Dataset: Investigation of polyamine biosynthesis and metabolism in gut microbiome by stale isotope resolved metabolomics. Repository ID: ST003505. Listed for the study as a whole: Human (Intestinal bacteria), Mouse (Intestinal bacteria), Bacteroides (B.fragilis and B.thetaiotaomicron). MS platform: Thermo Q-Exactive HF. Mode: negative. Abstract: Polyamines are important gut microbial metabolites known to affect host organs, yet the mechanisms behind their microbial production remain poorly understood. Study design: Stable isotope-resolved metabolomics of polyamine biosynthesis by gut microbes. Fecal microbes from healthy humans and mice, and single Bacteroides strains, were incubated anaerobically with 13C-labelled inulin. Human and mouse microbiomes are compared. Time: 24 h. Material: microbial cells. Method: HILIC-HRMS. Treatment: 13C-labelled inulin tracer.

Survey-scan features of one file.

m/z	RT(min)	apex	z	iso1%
116.9260	0.58	5.3e5	-	-
75.0065	0.59	7.8e5	-	-
112.9831	0.59	6.5e5	-	-
91.0197	0.59	7.0e6	1	2
61.9943	0.59	2.4e6	-	-
68.9935	0.59	2.3e6	-	-
115.0740	0.59	1.6e6	-	-
87.0428	0.59	8.2e5	-	-
116.9571	0.59	8.0e5	-	-
143.1052	0.59	6.8e5	-	-
144.9729	0.59	5.5e5	-	-
61.9862	0.61	1.2e7	1	1
146.9634	0.62	2.2e6	-	-
115.0740	0.62	1.9e6	-	-
122.9651	0.62	1.0e6	-	-
61.9862	0.62	1.0e7	-	-
59.0118	0.63	5.3e5	-	-
65.0124	0.63	6.6e5	-	-
101.0584	0.64	3.0e6	-	-
100.9832	0.65	6.0e6	1	1
165.0383	0.65	1.5e6	-	-
93.0322	0.65	8.3e5	-	-
116.9571	0.65	7.7e5	-	-
121.0270	0.65	6.7e5	-	-
184.9654	0.65	4.9e5	-	-
164.0089	0.65	4.6e5	-	-
61.9862	0.66	9.1e6	-	-
68.9936	0.67	1.4e6	-	-
146.9634	0.67	2.5e6	-	-
65.0124	0.67	1.4e6	-	-
61.9863	0.70	9.1e6	1	0
65.0124	0.70	2.0e6	-	-
100.9832	0.70	5.8e6	-	-
101.0584	0.70	2.7e6	-	-
68.9935	0.70	2.1e6	-	-
59.0118	0.70	9.5e5	1	5
122.9651	0.70	8.3e5	-	-
144.9729	0.70	6.8e5	-	-
116.9571	0.70	5.6e5	-	-
61.9862	0.71	1.4e7	1	0
87.0428	0.72	6.9e5	-	-
146.9634	0.73	2.2e6	-	-
61.9862	0.75	1.1e7	-	-
100.9832	0.75	4.2e6	-	-
143.1052	0.75	6.5e5	-	-
101.0584	0.77	1.7e6	-	-
65.0124	0.77	2.1e6	-	-
59.0118	0.77	8.0e5	-	-
121.0270	0.77	5.9e5	-	-
165.0383	0.80	1.5e6	-	-
122.9651	0.80	8.4e5	-	-
143.1052	0.80	7.4e5	1	11
121.0270	0.80	6.8e5	1	11
100.9832	0.81	3.6e6	-	-
65.0124	0.81	2.3e6	-	-
146.9634	0.81	2.3e6	-	-
59.0118	0.83	6.1e5	-	-
61.9862	0.84	9.5e6	-	-
59.0118	0.84	7.8e5	-	-
100.9832	0.85	3.2e6	-	-
146.9634	0.85	2.0e6	-	-
100.9832	0.87	4.3e6	-	-
91.0197	0.87	3.3e6	-	-
68.9936	0.87	2.1e6	-	-
87.0428	0.87	7.3e5	-	-
93.0322	0.87	6.9e5	-	-
61.9862	0.91	1.2e7	-	-
146.9634	0.91	2.1e6	-	-
62.9952	0.91	7.9e5	-	-
93.0322	0.91	6.4e5	-	-
100.9832	0.94	4.7e6	-	-
65.0124	0.94	2.8e6	-	-
68.9936	0.94	2.3e6	-	-
116.9261	0.94	1.8e6	-	-
59.0118	0.94	9.0e5	-	-
144.9729	0.94	5.2e5	-	-
146.9634	0.95	2.4e6	-	-
91.0197	0.96	1.8e6	-	-
61.9863	0.99	9.5e6	-	-
91.0197	0.99	2.9e6	-	-
115.0740	0.99	1.8e6	-	-
59.0118	0.99	8.3e5	1	5
121.0270	0.99	7.8e5	-	-
166.0517	1.00	5.2e5	-	-
100.9832	1.02	4.2e6	-	-
65.0124	1.02	2.6e6	-	-
68.9936	1.02	2.3e6	-	-
87.0428	1.02	8.3e5	-	-
93.0322	1.04	5.0e5	-	-
146.9634	1.08	1.8e6	-	-
100.9832	1.08	1.9e6	-	-
59.0118	1.08	7.2e5	-	-
93.0322	1.08	4.9e5	-	-
146.9634	1.11	1.6e6	-	-
62.9952	1.11	5.0e5	-	-
116.9261	1.13	9.9e5	-	-
65.0124	1.15	2.3e6	-	-
101.0584	1.15	1.7e6	-	-
68.9935	1.15	1.5e6	-	-
100.9832	1.16	1.9e6	-	-
93.0322	1.16	4.8e5	-	-
61.9863	1.16	5.7e6	-	-
100.9832	1.20	2.3e6	-	-
93.0322	1.20	5.5e5	-	-
65.0124	1.20	2.8e6	-	-
61.9863	1.21	6.4e6	-	-
68.9935	1.21	1.9e6	-	-
167.9944	1.22	1.7e6	-	-
146.9634	1.22	1.5e6	-	-
115.0740	1.22	1.5e6	-	-
93.0322	1.26	5.8e5	-	-
65.0124	1.27	3.3e6	-	-
61.9862	1.28	8.6e6	1	0
100.9832	1.28	3.4e6	-	-
101.0584	1.28	3.0e6	1	6
68.9936	1.28	2.6e6	-	-
59.0118	1.28	1.0e6	-	-
62.9952	1.28	1.0e6	-	-
87.0428	1.28	9.0e5	-	-
65.0124	1.30	2.2e6	-	-
91.0197	1.31	2.7e6	-	-
93.0322	1.31	6.3e5	-	-
100.9832	1.33	3.3e6	-	-
65.0124	1.33	3.2e6	-	-
68.9935	1.33	2.8e6	-	-
115.0740	1.33	1.9e6	-	-
146.9634	1.33	1.8e6	-	-
116.9261	1.33	1.2e6	-	-
59.0118	1.33	8.7e5	-	-
121.0270	1.33	7.4e5	-	-
143.1052	1.33	7.2e5	-	-
94.9782	1.33	5.3e5	-	-
101.0585	1.34	1.6e6	-	-
61.9862	1.34	8.5e6	-	-
165.0383	1.36	1.5e6	-	-
166.0518	1.36	6.5e5	-	-
65.0124	1.37	2.3e6	-	-
100.9832	1.39	2.2e6	-	-
68.9936	1.39	2.0e6	-	-
87.0428	1.39	6.4e5	-	-
121.0271	1.39	6.4e5	-	-
93.0322	1.39	5.7e5	-	-
65.0124	1.40	2.9e6	-	-
61.9862	1.43	5.9e6	-	-
121.0270	1.43	5.5e5	-	-
59.0118	1.43	7.2e5	-	-
61.9863	1.44	4.8e6	-	-
61.9862	1.45	4.7e6	-	-
101.0584	1.47	2.7e6	-	-
115.0740	1.47	1.6e6	-	-
65.0124	1.47	3.0e6	-	-
100.9832	1.47	2.9e6	-	-
61.9944	1.47	1.2e6	-	-
62.9952	1.47	1.0e6	-	-
87.0428	1.47	8.8e5	-	-
59.0118	1.47	7.5e5	-	-
60.9782	1.47	7.3e5	-	-
93.0322	1.47	7.1e5	1	9
121.0270	1.47	6.2e5	-	-
61.9862	1.49	5.2e6	-	-
167.9944	1.50	2.1e6	-	-
59.0118	1.51	7.7e5	-	-
65.0124	1.51	2.7e6	-	-
143.1054	1.51	6.5e5	-	-
146.9634	1.53	1.3e6	-	-
65.0124	1.54	2.3e6	-	-
101.0584	1.54	1.7e6	-	-
62.9952	1.54	5.1e5	-	-
166.9985	1.54	4.6e5	-	-
61.9862	1.58	6.0e6	1	1
91.0197	1.58	3.0e6	-	-
65.0124	1.58	2.8e6	-	-
101.0584	1.58	2.3e6	-	-
100.9832	1.58	2.1e6	-	-
115.0740	1.58	1.4e6	-	-
93.0322	1.58	6.2e5	-	-
94.9782	1.58	4.5e5	-	-
61.9862	1.62	3.8e6	-	-
100.9833	1.62	1.2e6	-	-
166.9964	1.63	8.9e5	-	-
65.0124	1.64	2.5e6	-	-
100.9833	1.69	1.0e6	-	-
62.9952	1.69	6.1e5	-	-
557.4529	1.69	3.9e6	1	40
68.9935	1.69	1.3e6	-	-
559.4693	1.69	1.0e6	-	-
434.3362	1.69	7.9e5	-	-
418.8434	1.69	4.6e5	2	77
278.7243	1.70	1.6e6	-	-
433.3285	1.70	7.0e5	-	-
417.3338	1.70	6.6e5	2	67
425.3313	1.70	6.0e5	-	-
442.3337	1.70	5.5e5	-	-
426.3391	1.70	4.9e5	2	55
441.3258	1.70	4.9e5	-	-
278.2227	1.71	4.1e6	-	-
418.3417	1.71	7.0e5	-	-
434.8380	1.71	5.4e5	2	70
277.2148	1.72	1.5e6	2	41
286.2201	1.72	5.9e5	2	46
